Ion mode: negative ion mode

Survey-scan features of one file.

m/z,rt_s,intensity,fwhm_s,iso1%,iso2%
117.932,74,6.1e0,4,-,-
566.049,75,3.2e1,5,-,-
457.966,75,2.7e1,6,-,-
473.166,75,1.5e1,3,-,-
152.897,75,2.7e1,17,-,-
479.950,75,1.6e1,6,-,-
705.059,75,1.5e1,6,-,-
160.007,75,1.0e1,2,-,-
145.015,75,1.0e1,2,-,-
704.037,75,7.6e0,3,-,-
168.893,76,1.8e1,6,-,-
103.918,76,1.1e1,5,-,-
346.020,76,8.7e0,4,-,-
890.953,77,3.0e1,9,-,-
584.944,77,1.2e1,7,-,-
459.969,77,1.1e1,6,-,-
1132.046,77,9.1e0,4,-,-
357.088,78,1.0e1,5,-,-
643.173,78,3.2e1,4,-,-
163.063,78,2.3e1,4,-,-
876.966,78,8.2e0,3,-,-
284.892,78,7.1e0,3,-,-
890.933,79,2.2e1,11,-,-
548.858,79,8.9e0,3,-,-
605.204,79,2.5e1,3,-,-
143.043,79,1.3e1,3,-,-
667.085,79,1.0e1,3,-,-
307.076,80,2.2e1,4,-,-
891.915,80,1.1e1,5,-,-
1155.019,80,2.1e1,9,-,-
892.948,80,1.5e1,4,-,-
1425.152,80,1.1e1,3,-,-
762.960,80,8.1e0,5,-,-
1136.030,81,3.5e1,4,-,-
410.938,81,3.1e1,3,-,-
1423.155,81,2.2e1,2,-,-
404.032,81,8.3e0,8,-,-
439.985,81,3.6e1,4,-,-
834.971,81,2.9e1,4,-,-
241.003,81,2.1e1,5,-,-
1128.029,81,1.8e1,8,-,-
1175.015,81,9.1e0,4,-,-
1114.044,82,4.1e1,9,-,-
767.976,82,3.5e1,7,49,-
816.003,82,2.9e1,2,-,-
168.891,82,2.6e1,5,-,-
452.950,82,2.1e1,7,-,-
226.880,82,1.9e1,7,-,-
1228.989,82,1.2e1,3,-,-
413.945,82,1.1e1,4,-,-
101.025,82,8.1e0,7,-,-
1102.070,82,1.4e1,4,-,-
780.974,82,9.7e0,3,-,-
1114.071,83,3.8e1,5,-,-
867.940,83,2.9e1,6,-,-
247.842,83,2.7e1,14,-,-
1166.948,83,1.7e1,4,-,-
871.947,83,1.3e1,6,-,-
821.163,83,1.2e1,4,-,-
891.171,83,3.0e1,7,-,-
692.026,83,2.8e1,5,-,-
606.887,83,2.7e1,3,-,-
509.919,83,1.7e1,9,-,-
836.972,83,1.5e1,5,-,-
115.919,83,1.2e1,7,-,-
286.809,83,9.1e0,3,-,-
163.986,83,7.1e0,8,-,-
195.034,84,4.1e1,7,-,-
227.023,84,3.4e1,5,-,-
869.956,84,3.3e1,6,-,-
456.001,84,2.5e1,5,-,-
689.063,84,2.2e1,3,-,-
1138.030,84,1.9e1,6,-,-
1424.121,84,1.8e1,6,-,-
776.978,84,1.1e1,6,-,-
438.988,84,3.8e1,7,-,-
870.956,84,3.7e1,8,-,-
742.022,84,3.7e1,9,-,-
773.980,84,3.6e1,6,-,-
152.893,84,3.2e1,4,-,-
475.950,84,1.8e1,3,-,-
661.074,84,1.6e1,3,-,-
388.048,84,1.5e1,4,-,-
639.105,84,1.5e1,5,-,-
1101.072,84,1.3e1,7,-,-
276.988,84,1.1e1,5,-,-
716.017,84,1.0e1,5,-,-
1265.966,84,7.1e0,4,-,-
617.971,84,7.1e0,5,-,-
428.955,85,4.0e1,2,-,-
743.020,85,3.6e1,6,-,-
180.003,85,2.3e1,8,-,-
1436.075,85,2.2e1,4,-,-
760.027,85,2.7e1,3,-,-
1079.064,85,2.7e1,3,-,-
290.984,85,2.7e1,5,-,-
1029.165,85,2.6e1,4,-,-
511.914,85,1.5e1,3,-,-
163.060,85,1.0e1,4,-,-
455.991,86,3.4e1,8,-,-
1136.999,86,2.0e1,3,-,-
972.184,86,8.1e0,4,-,-
439.981,86,3.9e1,8,-,-
720.023,86,3.7e1,8,-,-
816.996,86,3.0e1,7,-,-
359.236,86,1.9e1,8,-,-
540.902,86,1.8e1,7,-,-
344.037,87,3.1e1,5,-,-
227.028,87,2.8e1,4,-,-
152.898,87,2.5e1,4,-,-
357.385,87,1.7e1,4,-,-
863.946,87,1.3e1,6,-,-
693.035,87,8.1e0,6,-,-
195.033,87,2.8e1,5,-,-
1082.069,87,1.8e1,6,-,-
745.033,87,1.8e1,4,-,-
566.048,87,1.8e1,7,-,-
357.019,87,1.5e1,4,-,-
128.035,88,3.1e1,8,-,-
743.034,88,2.9e1,3,-,-
1384.170,88,2.7e1,6,79,-
1135.013,88,1.7e1,5,-,-
967.135,88,1.2e1,6,-,-
1102.046,88,1.2e1,4,-,-
971.215,88,8.6e0,3,-,-
638.099,88,3.0e1,11,-,-
143.045,88,3.0e1,8,-,-
817.996,88,2.6e1,5,-,-
764.030,88,2.3e1,5,-,-
1056.144,88,2.1e1,6,-,-
620.007,88,1.6e1,7,-,-
363.027,88,1.5e1,5,-,-
527.971,88,1.3e1,4,-,-
196.884,88,1.1e1,5,-,-
554.927,89,4.5e1,6,-,-
143.048,89,3.3e1,6,-,-
210.090,89,3.2e1,7,-,-
1153.021,89,2.4e1,3,-,-
606.879,89,2.2e1,4,-,-
338.069,89,2.1e1,10,-,-
330.981,89,1.4e1,4,-,-
1058.115,89,1.4e1,3,-,-
706.063,89,1.3e1,9,-,-
1152.003,89,4.7e1,3,-,-
970.190,89,2.8e1,7,-,-
818.995,89,2.5e1,4,-,-
669.082,89,2.3e1,3,-,-
325.988,89,1.2e1,5,-,-
663.072,89,7.1e0,5,-,-
354.058,90,2.7e1,5,-,-
179.049,90,1.7e1,6,-,-
1048.100,90,1.4e1,4,-,-
1406.169,90,8.1e0,5,-,-
541.070,90,3.8e1,3,-,-
1078.065,90,3.0e1,5,-,-
354.065,90,2.2e1,6,-,-
152.897,91,2.8e1,12,-,-
513.914,91,1.1e1,4,-,-
870.958,92,2.8e1,5,-,-
611.150,92,3.6e1,14,-,-
1690.233,92,1.1e1,3,-,-
410.945,93,2.7e1,5,-,-
388.043,93,2.5e1,3,-,-
359.622,93,2.0e1,13,-,-
226.876,93,1.9e1,10,-,-
1199.147,93,1.4e1,6,-,-
744.018,93,1.1e1,4,-,-
137.007,93,3.9e1,6,-,-
1380.194,93,3.6e1,5,-,-
1153.011,93,2.8e1,8,-,-
1382.152,93,2.3e1,6,-,-
1155.998,93,9.1e0,6,-,-
1534.046,93,9.1e0,9,-,-
111.009,94,2.3e1,7,-,-
920.848,94,1.2e1,5,-,-
1104.100,94,1.1e1,5,-,-
251.901,94,2.0e1,4,-,-
183.019,94,1.2e1,4,-,-
523.006,95,3.9e1,3,-,-
1154.002,95,3.5e1,5,40,-
602.962,95,3.3e1,5,-,-
807.929,95,2.9e1,7,-,-
1531.019,95,2.0e1,5,-,-
377.999,95,1.9e1,7,-,-
453.960,95,1.1e1,4,-,-
180.001,95,3.1e1,4,-,-
357.265,95,2.2e1,5,-,-
404.047,96,8.1e0,4,-,-
760.022,96,2.3e1,6,-,-
871.956,96,1.6e1,7,-,-
487.902,96,1.1e1,4,-,-
565.053,97,3.4e1,7,-,-
346.819,97,3.1e1,13,-,-
179.882,97,2.6e1,11,-,-
1329.231,97,2.0e1,4,-,-
330.986,97,1.8e1,5,-,-
481.913,97,8.1e0,5,-,-
1137.025,97,3.7e1,8,-,-
639.112,97,2.3e1,7,-,-
523.014,97,1.8e1,8,-,-
